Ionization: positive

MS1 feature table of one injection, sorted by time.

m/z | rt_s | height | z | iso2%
125.965 | 8 | 3.0e1 | - | -
161.970 | 8 | 1.5e1 | - | -
153.959 | 8 | 1.1e1 | - | -
171.148 | 8 | 4.1e0 | - | -
147.952 | 10 | 3.1e1 | - | -
447.757 | 10 | 7.1e0 | - | -
412.799 | 10 | 5.1e0 | - | -
298.081 | 11 | 1.6e1 | - | -
135.972 | 11 | 8.1e0 | - | -
142.959 | 12 | 2.0e1 | - | -
381.838 | 12 | 1.5e1 | - | -
410.787 | 12 | 6.1e0 | - | -
144.965 | 13 | 2.3e1 | - | -
486.739 | 13 | 3.0e0 | - | -
185.986 | 14 | 2.1e1 | - | -
447.769 | 14 | 1.0e1 | - | -
163.967 | 14 | 7.3e0 | - | -
144.989 | 15 | 1.6e1 | - | -
291.888 | 15 | 1.0e1 | - | -
178.986 | 15 | 9.1e0 | - | -
281.050 | 16 | 2.8e1 | - | -
556.674 | 16 | 6.1e0 | - | -
533.813 | 16 | 4.1e0 | - | -
179.071 | 17 | 8.1e0 | - | -
117.932 | 18 | 1.8e1 | - | -
383.840 | 18 | 1.6e1 | - | -
113.939 | 18 | 1.0e1 | - | -
156.968 | 19 | 1.6e1 | - | -
100.011 | 19 | 8.1e0 | - | -
119.962 | 19 | 8.1e0 | - | -
455.712 | 19 | 3.7e0 | - | -
300.858 | 20 | 1.8e1 | - | -
152.970 | 20 | 3.0e0 | - | -
298.856 | 21 | 1.9e1 | - | -
101.096 | 21 | 5.1e0 | - | -
113.961 | 22 | 2.3e1 | - | -
112.954 | 22 | 1.0e1 | - | -
109.969 | 22 | 9.1e0 | - | -
243.885 | 22 | 8.1e0 | - | -
155.007 | 22 | 8.1e0 | - | -
544.679 | 22 | 4.1e0 | - | -
137.967 | 23 | 2.4e1 | - | -
135.973 | 23 | 6.1e0 | - | -
101.505 | 24 | 9.1e0 | - | -
445.772 | 24 | 5.1e0 | - | -
281.051 | 26 | 2.6e1 | - | -
298.080 | 27 | 1.5e1 | - | -
128.032 | 27 | 1.1e1 | - | -
283.047 | 27 | 8.1e0 | - | -
344.807 | 27 | 7.1e0 | - | -
517.707 | 27 | 6.1e0 | - | -
124.957 | 28 | 1.1e1 | - | -
108.963 | 28 | 1.1e1 | - | -
187.977 | 29 | 1.3e1 | - | -
109.971 | 29 | 8.1e0 | - | -
382.838 | 30 | 1.3e1 | - | -
195.910 | 30 | 8.1e0 | - | -
105.968 | 30 | 5.1e0 | - | -
452.785 | 30 | 5.1e0 | - | -
281.048 | 31 | 2.4e1 | - | -
128.949 | 31 | 2.1e1 | - | -
259.895 | 31 | 6.1e0 | - | -
108.514 | 31 | 3.0e0 | - | -
137.963 | 32 | 2.9e1 | - | -
161.969 | 32 | 1.6e1 | - | -
178.991 | 32 | 1.3e1 | - | -
153.127 | 32 | 1.0e1 | - | -
299.856 | 32 | 6.1e0 | - | -
163.962 | 33 | 1.1e1 | - | -
244.887 | 33 | 7.1e0 | - | -
118.963 | 33 | 6.1e0 | - | -
188.976 | 34 | 1.7e1 | - | -
135.973 | 34 | 1.0e1 | - | -
437.754 | 34 | 9.1e0 | - | -
386.833 | 34 | 9.1e0 | - | -
158.004 | 34 | 6.1e0 | - | -
211.429 | 34 | 5.1e0 | - | -
182.965 | 35 | 2.8e1 | - | -
130.965 | 35 | 2.6e1 | - | -
125.965 | 35 | 2.4e1 | - | -
159.966 | 35 | 1.5e1 | - | -
108.961 | 35 | 1.4e1 | - | -
179.072 | 35 | 1.2e1 | - | -
339.815 | 35 | 1.1e1 | - | -
313.897 | 35 | 8.1e0 | - | -
119.954 | 35 | 6.1e0 | - | -
113.941 | 36 | 1.1e1 | - | -
155.966 | 36 | 1.0e1 | - | -
105.961 | 36 | 5.1e0 | - | -
383.843 | 37 | 1.4e1 | - | -
128.029 | 37 | 8.1e0 | - | -
140.954 | 38 | 2.9e1 | - | -
265.870 | 38 | 1.4e1 | - | -
159.962 | 38 | 1.2e1 | - | -
153.960 | 38 | 9.1e0 | - | -
301.848 | 39 | 1.1e1 | - | -
293.891 | 39 | 5.1e0 | - | -
462.735 | 39 | 3.0e0 | - | -
281.051 | 40 | 3.0e1 | - | -
144.962 | 41 | 3.1e1 | - | -
